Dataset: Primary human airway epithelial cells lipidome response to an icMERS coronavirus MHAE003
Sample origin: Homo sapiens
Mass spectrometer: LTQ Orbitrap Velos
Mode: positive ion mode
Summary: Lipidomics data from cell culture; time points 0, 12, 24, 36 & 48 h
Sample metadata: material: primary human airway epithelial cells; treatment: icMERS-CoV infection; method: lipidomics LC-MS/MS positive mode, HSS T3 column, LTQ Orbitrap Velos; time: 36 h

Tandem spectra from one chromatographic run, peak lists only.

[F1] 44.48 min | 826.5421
184.1602:675 501.8687:47 562.6409:62 641.7171:243 685.8417:207 714.8308:58 728.8724:65 739.8103:186 741.7786:47 767.8210:205 768.8690:94 783.8184:122 790.9275:60 791.8291:45 792.9712:89 794.7539:59 808.8474:999 809.8483:43

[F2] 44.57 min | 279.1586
149.0858:175 167.2014:10 205.0956:999 205.7718:117

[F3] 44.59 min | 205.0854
95.1256:96 104.8767:143 109.0779:117 119.9377:53 135.1235:233 145.1188:551 146.1881:67 171.0529:28 178.9743:40 187.2310:999

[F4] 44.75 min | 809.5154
103.0085:28 106.9099:28 133.0842:32 146.9817:114 184.0732:999 185.0768:90 240.3041:23 255.2325:78 256.2320:29 283.2639:102 304.7057:26 311.2972:34 438.9424:26 447.1968:32 541.4160:36 626.5284:42 720.3162:26 750.4952:31

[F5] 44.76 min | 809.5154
184.0795:346 255.3062:278 453.4519:95 481.4743:140 483.5176:105 499.2827:118 624.7186:206 626.8812:183 668.8408:206 678.5953:139 724.7074:640 750.0332:260 750.8091:999 766.8101:107 774.6943:423 791.8248:566 792.6743:228 800.9990:261

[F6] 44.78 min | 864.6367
227.2332:718 255.2619:999 256.2108:20 387.4258:12 485.3997:28 487.4106:47 515.5708:36 531.5426:13 559.6545:15 722.7366:20 734.7340:11 787.7362:16 805.7297:71 847.0778:68 847.8551:274

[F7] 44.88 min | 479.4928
125.1667:42 401.7379:49 402.6912:61 404.6930:51 418.7499:63 420.7544:61 423.4548:341 424.3746:42 425.6595:37 433.6647:206 434.5286:999 435.6707:74 446.4779:38 447.6901:46 449.7915:53 460.6501:238 462.6658:452 473.6756:48

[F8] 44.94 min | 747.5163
124.9993:19 184.0733:999 185.0770:137 463.2205:15 563.4642:35 564.4684:219 688.4592:28

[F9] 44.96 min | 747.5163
184.1669:402 185.1044:73 390.4796:127 463.5000:61 562.7708:129 563.7496:51 564.7626:202 606.7939:238 649.8768:64 687.7124:296 688.6715:999 689.7361:109 695.4077:46 703.9939:73 704.9192:75 711.7703:91 729.7488:442 730.7751:116

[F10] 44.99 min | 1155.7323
549.6829:431 551.2424:522 580.5277:564 640.2109:438 687.7606:545 850.0612:765 855.7806:543 885.9592:913 996.9463:643 1008.0646:999 1011.5779:429 1041.6953:422 1069.1411:779 1070.8846:662 1090.6564:413 1104.3777:480 1111.6637:436 1137.9006:690

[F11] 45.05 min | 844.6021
184.0407:85 283.3243:62 383.4110:63 481.4512:289 482.3855:268 483.3608:142 484.3722:215 659.8110:785 690.6924:119 724.7883:80 730.6638:75 785.0862:38 800.7267:55 808.7567:144 810.8939:251 826.8049:999 827.8521:65 836.0657:62

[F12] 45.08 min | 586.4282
262.1639:72 320.2491:166 445.7213:111 497.5764:86 523.2565:70 524.6241:121 526.4463:175 527.6566:143 530.5168:224 541.6447:180 544.6014:154 551.6719:126 552.6409:86 558.7625:115 568.6356:978 569.5978:999 570.5595:67 577.8847:235

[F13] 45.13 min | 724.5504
184.1007:820 335.3777:369 339.3660:27 361.4402:48 386.3571:133 390.4207:999 391.3921:38 458.3751:49 541.5925:150 583.6677:225 625.7189:46 626.8446:26 665.6183:849 666.7142:36 679.6328:29 705.7374:59 706.7622:288 707.7609:71

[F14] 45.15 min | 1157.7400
255.2356:999 256.2840:394 476.3520:38 497.4433:26 513.5479:46 589.2595:28 591.3479:37 619.6240:28 628.1902:32 629.5918:26 756.9749:34 853.5969:35 886.7950:62 899.7521:29 901.4901:35 1097.8870:47 1122.4440:39 1141.0176:258

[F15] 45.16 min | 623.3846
399.1355:83 455.1979:606 511.2607:999 567.3230:252 623.3866:23

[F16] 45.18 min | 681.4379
105.0248:63 106.9061:73 134.9815:334 164.1015:56 184.0732:999 185.0754:102 214.8924:53 227.2003:229 338.2542:63 340.3213:88 363.1712:163 391.0217:60 419.2469:77 463.7766:61 547.4685:187 569.4539:334 613.5009:53 643.4775:47

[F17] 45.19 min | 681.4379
184.1233:170 227.2432:170 341.2617:68 419.4108:72 424.5023:121 471.4997:46 547.6656:94 569.6465:999 583.5295:66 618.5971:51 621.7586:75 623.7695:104 624.8730:48 625.6196:189 638.6112:50 662.7775:76 663.7180:353 664.6779:62

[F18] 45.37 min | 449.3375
109.1251:363 123.1663:999 167.0905:193 197.2128:184 375.4485:228 389.0126:199 389.6748:139 390.9273:219 392.4016:142 393.4725:506 404.4036:150 417.4774:251 433.3071:376

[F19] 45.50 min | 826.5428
184.2179:999 184.9480:110 513.4841:59 544.7786:89 625.8891:58 626.7223:173 641.7527:273 646.6610:53 690.2024:57 739.8469:172 741.8177:75 767.7809:211 768.8478:87 772.9448:71 783.6898:91 792.9897:112 808.9547:843 809.8745:63

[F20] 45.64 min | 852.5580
287.0555:999 287.7394:74 435.3922:113 549.6564:76 597.5037:87 657.7943:112 667.7264:267 669.8566:84 692.8669:125 765.6404:225 768.3616:100 790.7789:76 792.8522:121 793.8295:488 816.8157:105 818.8621:98 834.8353:670 835.8224:134

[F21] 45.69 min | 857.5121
265.1247:25 283.1409:999 441.4746:17 575.6921:461 593.5316:11 597.6964:612 598.6910:13 603.4791:14 615.6937:78 672.8726:14 839.8986:10

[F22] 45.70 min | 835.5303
281.1857:205 356.2969:226 357.2156:347 473.3706:278 479.3875:267 480.3369:259 481.4885:687 497.3685:254 499.5080:327 575.7852:308 694.8351:209 724.7888:259 748.8199:986 750.7609:701 761.7189:308 776.8589:870 817.6860:999 818.7661:491

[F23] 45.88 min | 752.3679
184.1362:685 184.9780:55 362.6999:40 390.4341:999 498.5768:43 611.7191:320 653.7815:53 654.7295:47 665.7083:87 677.0026:39 692.7150:280 693.6920:163 696.8136:64 708.8512:41 709.8781:53 734.0103:126 734.8790:399 735.7452:113

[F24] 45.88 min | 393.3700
95.0857:392 97.1014:292 109.1013:512 111.1171:259 113.0599:244 123.1170:505 137.1325:711 151.1480:264 165.1275:179 165.1638:186 179.1430:191 179.1796:251 183.1379:998 207.1744:200 225.1852:172 249.2212:187 375.3622:578 393.3692:999

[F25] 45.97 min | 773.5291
101.9303:19 104.1068:23 124.9999:25 184.0732:999 185.0768:106 223.9720:24 253.3054:15 282.0373:18 293.0158:19 337.2736:64 339.2876:45 409.0143:16 416.1867:123 475.2573:33 550.7859:16 602.3658:16 624.4125:23 654.4167:59

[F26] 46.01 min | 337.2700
95.1086:971 99.1306:224 105.0691:163 109.1014:999 121.1372:726 135.1280:617 163.1588:414 181.1749:170 199.2000:373 204.0049:145 225.2188:193 246.1511:148

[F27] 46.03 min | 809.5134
184.1354:528 227.2554:129 497.5096:155 624.8786:200 668.8430:467 678.4166:140 698.7766:249 724.7864:338 735.8014:210 749.8569:187 750.7992:468 751.8040:142 753.7565:125 774.1548:167 774.7987:387 775.9241:273 791.8397:999 800.7891:270

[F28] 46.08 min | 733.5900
184.0852:999 185.2104:195 547.9625:72 548.6633:269 549.6407:52 576.6429:60 592.7455:436 602.6697:60 657.6012:182 658.2970:58 674.8191:60 675.6482:429 676.7186:74 698.8108:108 712.7754:87 715.8746:129 716.8573:151 722.1353:51

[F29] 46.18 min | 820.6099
255.3042:999 255.9969:105 459.4010:37 460.4361:37 481.4085:113 482.4222:117 515.5487:40 621.7388:14 801.8783:12 802.9794:112 803.8171:462

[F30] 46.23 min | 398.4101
128.9922:60 147.1155:128 193.2449:68 219.2771:102 253.2245:156 284.2649:67 298.3655:68 299.3387:999 300.3395:262 314.3184:181 321.3940:67 343.3064:130 356.6784:211 367.3823:93 370.4398:64 371.3595:81 383.3926:101 390.4697:71

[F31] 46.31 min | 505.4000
281.2296:103 297.3609:186 341.3699:113 365.1440:148 405.4084:145 414.3550:85 415.4677:124 429.6566:135 431.6716:218 441.9278:156 445.6534:521 449.3750:999 461.5463:201 477.7171:215 486.7618:272 488.4294:937 497.1873:437

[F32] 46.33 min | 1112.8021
99.0440:21 111.0441:22 133.0861:22 155.0702:20 227.2004:956 255.2316:211 283.2632:999

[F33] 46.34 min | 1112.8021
287.3478:27 415.4721:97 437.3386:26 447.4825:26 499.5363:27 515.6602:35 531.6424:37 543.7084:81 569.8519:34 587.7201:75 663.7091:30 675.7128:31 719.8047:28 813.9768:86 858.0161:48 869.9144:38 1094.9525:129 1096.0449:999

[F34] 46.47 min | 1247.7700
246.1810:103 600.5703:179 608.6929:88 743.4482:229 767.0669:205 880.1609:101 883.0328:138 884.3636:124 952.8440:113 956.0688:132 965.7202:111 1044.9043:999 1046.0441:211 1076.0699:126 1121.0922:94 1188.1577:242 1190.1183:152 1229.5696:138

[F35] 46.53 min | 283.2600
109.0966:19 151.1686:30 153.1187:16 167.2103:17 170.1779:15 177.2129:123 196.1910:13 209.2661:37 210.2673:37 213.2668:22 219.2084:30 224.2656:29 225.2487:59 237.2807:37 241.2474:81 255.2077:32 265.2974:999 266.2672:289

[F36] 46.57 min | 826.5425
184.1974:745 470.4026:111 498.3430:44 544.7542:60 641.8193:163 685.8218:65 694.8635:40 739.7196:126 741.8037:60 766.7469:101 767.9077:220 768.9296:62 770.8412:87 782.4969:42 790.8610:62 793.0334:99 808.8409:999 809.7693:90

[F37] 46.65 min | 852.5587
287.1400:350 433.7575:208 434.7205:213 478.5828:186 566.7269:199 575.8752:347 599.6648:248 604.3174:595 647.5555:185 723.8235:502 726.1971:175 765.7219:249 767.8510:516 789.8632:204 792.8138:204 806.9677:187 808.5160:185 834.8575:999

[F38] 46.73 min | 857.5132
203.1578:11 265.0292:21 283.0569:999 283.8112:58 575.6598:425 576.4723:11 597.6694:638 598.6518:12 615.7278:92 672.8865:11 839.8441:16

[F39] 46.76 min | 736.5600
184.1941:32 390.4232:54 549.7609:159 550.6605:195 551.6730:999 552.7524:21 577.7145:13 595.7852:35 642.8007:17 660.7408:31 677.7017:58 678.7317:212 691.8301:15 692.9464:22 693.6979:18 701.7870:19 718.6909:116 719.6637:57

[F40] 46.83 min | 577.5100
135.1537:94 149.1422:51 220.2633:54 237.2964:242 238.2823:220 266.3202:240 319.3879:56 320.3470:92 321.3894:85 339.3996:639 340.4072:999 341.3972:227 351.3842:67 352.3880:85 465.5591:135 502.7426:122 520.7803:55 559.6563:95

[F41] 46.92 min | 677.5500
100.0047:50 184.0732:999 185.0775:222 186.0768:103 291.8022:50 322.7032:52 331.6610:52 344.2947:43 344.3143:41 413.2126:50 414.6900:61 429.4498:53 556.4559:56 575.6468:62 631.8373:63 640.9005:60 649.9957:44

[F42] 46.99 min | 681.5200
104.1074:11 124.9993:11 184.0733:999 185.0770:389 186.0777:336 187.0810:50

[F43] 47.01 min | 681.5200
184.1356:999 185.0974:514 186.1716:331 187.1295:42 470.4966:14 569.7487:24 621.6509:13 625.4905:19 663.4431:46

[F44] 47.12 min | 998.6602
424.3894:23 494.6913:269 512.6879:999 513.6208:20 562.6821:20 673.9724:36 674.8827:228 701.7172:33 836.2094:68 836.8519:545 879.8536:37 881.2985:25 920.3425:26 940.8978:26 968.6829:27 981.0566:78 982.0153:17 984.5739:23

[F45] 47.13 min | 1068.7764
99.0443:21 111.0443:26 125.0598:12 133.0861:22 155.0706:22 227.2008:967 255.2321:541 283.2637:999 309.2788:11

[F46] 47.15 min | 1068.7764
227.2722:976 228.2434:24 255.2656:999 256.1051:28 387.4537:35 469.4993:29 487.5202:32 531.4951:47 543.6201:63 559.6675:31 575.6018:24 587.6449:56 631.5798:36 769.7549:34 813.6874:34 825.8982:25 1050.9353:49 1052.0090:518

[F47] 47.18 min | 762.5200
95.0855:11 125.0003:12 155.0104:39 184.0733:999 185.0769:137 186.0778:52 211.0359:16 577.5077:18 621.4847:49 639.4878:12 719.4616:29

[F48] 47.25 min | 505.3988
193.2476:61 197.2360:41 207.1378:43 255.3199:81 331.3389:48 337.6707:51 410.4418:48 445.6782:227 447.4768:45 452.0087:54 459.6735:147 460.7025:97 463.6871:53 469.6960:148 471.5114:44 486.7337:105 487.6896:999 497.2222:62

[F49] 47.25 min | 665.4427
101.0392:116 106.9114:114 139.0744:162 146.9807:153 184.0734:435 347.2583:413 352.3970:150 417.7683:136 495.2670:391 496.2683:330 497.2711:403 541.4306:178 551.3289:999 552.3250:242 553.3439:309 561.4344:116 607.3894:665 609.4052:247

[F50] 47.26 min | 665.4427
184.2007:39 227.2419:29 365.4081:31 541.6115:190 552.6808:55 553.6795:97 605.7542:36 606.5792:31 607.6466:537 608.6350:372 609.6099:999 619.6822:33 629.8722:35 630.7906:73 631.7349:30 646.8057:177 647.7379:456 648.7407:48

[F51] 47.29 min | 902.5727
615.6775:128 642.8076:112 648.5828:82 717.0425:87 717.9441:240 724.8408:84 739.6849:82 740.8313:135 746.7787:121 761.8986:101 804.8092:209 815.8829:105 817.8236:999 825.9158:159 844.8215:144 870.9180:83 884.5336:130 885.3342:212

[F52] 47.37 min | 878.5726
287.1431:999 287.9160:70 575.7108:57 615.8217:45 623.4773:111 679.7410:75 693.8871:105 717.8361:41 722.8505:60 793.7534:111 818.8354:95 819.7964:47 820.9493:48 834.7587:47 842.8469:58 860.5024:79 861.1511:143 861.8867:162

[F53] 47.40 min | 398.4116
138.9674:123 201.1164:112 226.1409:132 236.8521:82 245.2667:109 254.2954:77 272.2674:88 299.3009:858 323.3903:118 338.4182:808 340.3743:210 379.7212:999 382.3481:94

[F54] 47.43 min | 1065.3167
367.3927:210 449.3507:231 657.7411:311 700.7388:344 811.1703:217 889.0360:264 894.0828:214 902.1853:226 903.9121:856 938.2687:209 980.7999:249 1007.8333:359 1017.3105:204 1030.1141:999 1031.1783:655 1047.0233:642 1048.1223:771 1056.3871:311

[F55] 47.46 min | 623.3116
249.2915:21 267.3216:543 322.1147:340 323.1635:17 563.6749:13 565.5406:10 567.5098:47 604.9598:87 605.8957:242 606.5459:999 607.2883:16 615.1954:10

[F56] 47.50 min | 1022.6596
112.1531:61 145.0773:53 159.1362:53 193.9584:60 252.2658:77 264.2688:398 286.9890:69 324.3183:61 355.8159:55 425.2906:62 458.2959:59 564.3781:76 859.5801:210 860.5989:390 875.7073:56 904.7322:60 1013.4698:73 1022.6525:999

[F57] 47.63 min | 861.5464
299.2331:131 479.2151:349 481.3951:136 497.3839:297 499.5099:144 501.4570:359 519.7166:183 537.6428:113 599.6130:101 600.7058:151 601.7471:999 676.8877:322 776.7877:166 787.9082:125 825.9081:311 829.8182:147 843.7769:483 844.7656:173

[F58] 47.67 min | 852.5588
184.1026:293 470.4986:172 496.4023:193 549.7805:129 592.9044:119 599.5529:134 602.5029:218 667.9796:141 693.7246:196 737.0438:161 750.7554:250 765.2704:149 767.7736:301 792.7290:143 793.9963:236 816.7701:186 817.6372:131 834.8290:999

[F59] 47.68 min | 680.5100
124.9998:56 184.0733:999 185.0769:281 186.0777:141

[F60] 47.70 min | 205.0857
123.0467:121 147.1638:88 152.1436:189 163.1512:999 187.1995:402

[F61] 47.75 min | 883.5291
265.1231:19 283.1671:876 284.2049:33 441.4601:15 600.8718:15 601.7469:397 603.5314:20 619.5686:11 621.6735:48 622.7512:131 623.7136:999 624.3192:47 625.2623:12 641.7583:75

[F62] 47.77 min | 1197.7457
389.4014:246 466.6521:227 561.5743:224 563.4955:511 597.4634:303 603.9064:511 780.8228:234 875.8657:260 892.8459:200 905.8242:256 955.7394:254 1090.8644:551 1127.3563:249 1137.5883:414 1138.4882:193 1153.8427:258 1154.6298:999 1179.3610:307

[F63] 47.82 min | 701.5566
184.1170:999 340.2357:11 442.2334:15 641.6121:132 642.6215:117 683.7714:178 684.5770:12

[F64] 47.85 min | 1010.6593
506.6964:311 587.8492:49 627.7032:73 668.8935:76 674.7708:56 741.0236:68 769.6095:51 824.6949:67 832.5717:66 848.8568:138 869.5728:52 924.5454:86 935.5500:49 957.9971:89 967.1102:65 992.3489:94 992.9838:999 994.0490:103

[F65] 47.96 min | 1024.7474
99.0442:27 111.0441:28 133.0859:21 155.0703:27 227.2005:958 255.2317:711 283.2633:999 309.2789:17

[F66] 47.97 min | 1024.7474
255.3160:999 256.1165:56 271.2455:24 359.4404:29 415.4138:63 515.5328:68 520.7996:19 531.5195:34 538.7848:37 541.6400:21 543.6261:33 559.5870:34 575.6333:21 587.6466:34 700.7382:22 781.9570:23 1006.4186:37 1007.8770:396

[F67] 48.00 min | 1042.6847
498.5705:78 520.9108:11 538.7848:159 556.6719:999 557.4296:22 717.6038:18 718.8394:227 821.1566:11 821.8311:89 880.1226:105 880.9264:446 895.0691:24 895.9739:23 949.7073:12 951.2849:80 951.9850:232 983.0255:11 1025.0387:75

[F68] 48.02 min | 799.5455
97.1287:30 98.9830:43 109.9687:28 145.9339:33 184.0733:999 185.0768:144 208.2561:30 223.9727:50 289.9823:34 347.9253:30 377.8644:30 382.8588:31 388.3354:32 494.2926:43 494.9921:35 616.4967:114 627.5358:170

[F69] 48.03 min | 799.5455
184.1807:94 224.1046:34 614.8879:55 616.6915:41 627.7742:513 645.5977:35 658.8601:51 701.8998:332 707.9031:83 712.7284:58 725.7041:88 739.8737:47 740.8152:147 741.8492:46 743.8096:62 763.7781:147 781.8839:999 782.8322:103

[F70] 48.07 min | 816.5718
184.2200:109 477.5616:53 615.6658:69 631.8457:999 661.7331:52 674.4570:64 675.7738:84 704.4933:62 727.8640:51 729.8463:58 742.7837:60 757.7911:155 773.8441:82 780.8990:198 782.9280:208 798.8804:641 799.9775:297 811.0297:72

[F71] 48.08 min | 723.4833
184.0929:94 185.0837:28 333.4023:33 364.3862:88 365.3762:46 391.4629:36 450.5395:21 476.5013:27 482.4762:34 538.7507:35 596.8972:34 625.6789:38 663.7874:67 664.6853:999 665.6912:64 704.7654:103 705.7155:226 706.8201:76

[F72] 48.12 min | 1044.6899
538.8229:89 539.7878:87 540.7477:153 556.7441:367 557.7330:891 558.8096:999 559.6945:47 718.7408:111 720.0227:210 720.9088:205 822.6638:53 823.7180:55 832.8618:41 880.9668:40 882.0460:204 882.9434:679 953.9773:95 1027.1780:211

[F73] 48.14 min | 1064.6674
527.3120:37 902.8783:999 903.8849:385

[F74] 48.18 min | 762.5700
184.0857:166 185.0419:23 476.5244:11 575.7516:118 576.7040:159 577.6929:999 578.9852:16 603.7300:48 621.7160:383 702.7539:13 703.7427:34 704.6932:146 719.7684:15 744.6912:79 745.6917:16
